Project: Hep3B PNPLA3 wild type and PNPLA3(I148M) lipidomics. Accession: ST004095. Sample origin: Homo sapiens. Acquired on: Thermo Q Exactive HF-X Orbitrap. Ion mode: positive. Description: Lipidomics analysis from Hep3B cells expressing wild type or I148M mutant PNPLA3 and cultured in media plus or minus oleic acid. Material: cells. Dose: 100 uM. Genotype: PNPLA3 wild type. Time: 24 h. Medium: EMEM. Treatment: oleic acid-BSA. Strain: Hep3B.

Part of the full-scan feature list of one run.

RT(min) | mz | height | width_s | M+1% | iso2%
22.78 | 1076.0149 | 1.0e6 | 5 | 82 | 43
22.78 | 243.2110 | 5.6e5 | 5 | - | -
22.80 | 894.8845 | 2.2e6 | 5 | 65 | 19
22.80 | 751.7105 | 1.5e6 | 7 | 42 | -
22.81 | 750.7125 | 1.2e6 | 5 | - | -
22.81 | 1457.3755 | 1.1e6 | 5 | 123 | 87
22.81 | 776.7282 | 7.2e5 | 6 | 62 | -
22.88 | 1021.9134 | 7.5e6 | 6 | 69 | 24
22.88 | 1044.9736 | 3.4e6 | 6 | - | -
22.88 | 1072.9833 | 3.0e6 | 6 | 76 | 26
22.88 | 1037.8873 | 2.5e6 | 6 | 73 | 31
22.88 | 717.6741 | 1.8e6 | 7 | 50 | 10
22.88 | 603.5344 | 9.9e5 | 5 | 39 | -
22.89 | 1028.9158 | 8.8e5 | 133 | - | -
22.89 | 1059.0011 | 8.5e5 | 6 | 66 | -
22.89 | 760.6899 | 6.6e5 | 29 | - | -
22.89 | 1056.9889 | 6.6e5 | 7 | 105 | -
22.89 | 1000.9028 | 6.2e5 | 157 | - | -
22.90 | 211.1329 | 8.0e5 | 186 | - | -
22.90 | 546.2851 | 7.5e5 | 190 | - | -
22.92 | 995.8978 | 6.8e6 | 6 | 68 | 23
22.92 | 1046.9683 | 2.8e6 | 7 | 77 | 32
22.92 | 1011.8693 | 2.3e6 | 5 | 63 | 28
22.92 | 1032.9824 | 8.1e5 | 17 | 56 | -
22.93 | 577.5185 | 9.6e5 | 7 | 49 | -
22.95 | 691.6604 | 9.2e5 | 8 | 55 | -
22.95 | 672.5254 | 5.9e5 | 181 | - | -
22.97 | 369.3515 | 5.7e6 | 5 | 32 | 4
22.97 | 1379.3280 | 1.3e6 | 5 | 121 | 57
22.97 | 934.9159 | 8.6e5 | 5 | 67 | -
23.00 | 969.8825 | 2.5e6 | 6 | 68 | 25
23.00 | 1020.9518 | 9.6e5 | 5 | 81 | 26
23.11 | 1030.9747 | 2.0e6 | 12 | 76 | -
23.12 | 1071.0053 | 3.0e6 | 6 | 75 | 27
23.15 | 1004.9583 | 3.3e6 | 8 | 71 | 26
23.18 | 1331.2506 | 2.2e6 | 6 | 103 | 51
23.20 | 1241.0212 | 7.9e5 | 6 | 81 | 47
23.21 | 948.9310 | 1.1e6 | 9 | 76 | 21
23.24 | 978.9422 | 1.8e6 | 7 | 65 | 28
23.32 | 1044.9895 | 5.0e6 | 12 | 72 | 28
23.35 | 1492.3715 | 2.6e6 | 6 | 124 | 73
23.35 | 1104.0453 | 1.6e6 | 6 | 73 | 39
23.35 | 757.6843 | 1.0e6 | 7 | - | -
23.35 | 758.6838 | 8.7e5 | 8 | - | -
23.35 | 243.2111 | 8.7e5 | 5 | - | -
23.35 | 739.5709 | 6.0e5 | 176 | - | -
23.35 | 257.2264 | 5.9e5 | 6 | - | -
23.35 | 259.2420 | 5.8e5 | 5 | - | -
23.37 | 725.6879 | 1.6e6 | 131 | - | -
23.37 | 779.7392 | 1.5e6 | 7 | 54 | -
23.37 | 1470.3967 | 1.1e6 | 5 | 120 | 58
23.37 | 808.7541 | 1.0e6 | 6 | 65 | 21
23.37 | 509.4751 | 6.6e5 | 77 | - | -
23.37 | 773.6556 | 6.1e5 | 6 | 48 | -
23.40 | 1281.0524 | 2.2e6 | 6 | 96 | 45
23.40 | 1514.4368 | 9.3e5 | 7 | 88 | 56
23.41 | 1018.9737 | 7.2e6 | 9 | 80 | 29
23.46 | 383.3671 | 5.5e5 | 8 | 28 | -
23.52 | 992.9578 | 5.6e6 | 6 | 72 | 24
23.62 | 369.3516 | 2.4e6 | 9 | 30 | -
23.62 | 1099.0361 | 5.9e5 | 8 | 86 | 28
23.74 | 1399.3127 | 1.2e6 | 7 | 117 | 60
23.80 | 1073.0207 | 9.3e5 | 9 | 73 | 29
23.88 | 1047.0046 | 5.9e5 | 16 | 82 | -
24.03 | 1543.4849 | 5.3e6 | 5 | 127 | 73
24.03 | 780.7591 | 3.8e6 | 6 | 58 | 19
24.04 | 1548.4361 | 7.2e5 | 6 | 104 | 71
24.28 | 717.6121 | 9.4e5 | 162 | - | -
24.28 | 663.6396 | 7.5e5 | 146 | - | -
24.36 | 369.3514 | 5.0e6 | 6 | 31 | 4
24.36 | 1491.4529 | 1.8e6 | 6 | 117 | 60
24.36 | 754.7432 | 6.2e5 | 6 | 58 | -
24.57 | 271.1515 | 1.7e6 | 157 | - | -
24.58 | 760.6899 | 8.4e5 | 94 | 49 | -
24.66 | 234.0972 | 1.1e6 | 187 | 9 | -
24.77 | 369.3513 | 5.6e5 | 11 | 31 | -
24.79 | 760.6747 | 6.3e5 | 12 | - | -
24.95 | 760.6758 | 5.8e5 | 7 | - | -
24.98 | 504.0409 | 9.0e5 | 7 | 20 | -
25.03 | 213.0871 | 1.4e6 | 4 | - | -
25.03 | 294.9391 | 1.3e6 | 5 | - | -
25.03 | 362.9265 | 1.2e6 | 5 | - | -
25.03 | 217.1046 | 1.2e6 | 169 | - | -
25.03 | 430.9141 | 1.0e6 | 5 | - | -
25.03 | 498.9015 | 6.6e5 | 5 | - | -
25.03 | 215.1253 | 5.5e5 | 105 | - | -
25.04 | 226.9517 | 4.9e6 | 5 | 4 | -
25.04 | 288.9222 | 1.5e6 | 7 | - | -
25.04 | 242.9257 | 8.9e5 | 5 | - | -
25.04 | 356.9095 | 6.2e5 | 7 | - | -
25.06 | 249.1549 | 9.3e5 | 6 | 14 | -
25.06 | 272.9445 | 8.5e5 | 5 | 17 | 17
25.06 | 220.9348 | 7.8e5 | 6 | - | -
25.07 | 230.1240 | 1.6e6 | 7 | 12 | 15
25.07 | 265.1324 | 5.9e5 | 12 | - | -
25.12 | 760.5855 | 9.3e5 | 5 | 53 | 13
25.12 | 555.8540 | 5.7e5 | 5 | - | -
25.14 | 205.0749 | 5.9e5 | 15 | 8 | -
25.15 | 246.1014 | 2.7e6 | 13 | 10 | -
25.17 | 285.2173 | 5.5e5 | 7 | 16 | -
25.19 | 227.0704 | 4.0e6 | 16 | 10 | -
25.21 | 316.0017 | 7.7e5 | 13 | 8 | -
25.27 | 208.0395 | 1.8e6 | 26 | 9 | -
25.62 | 732.5535 | 1.0e6 | 4 | 40 | 26
25.62 | 760.5849 | 9.6e5 | 4 | 48 | 13
25.62 | 701.6191 | 8.8e5 | 5 | - | -
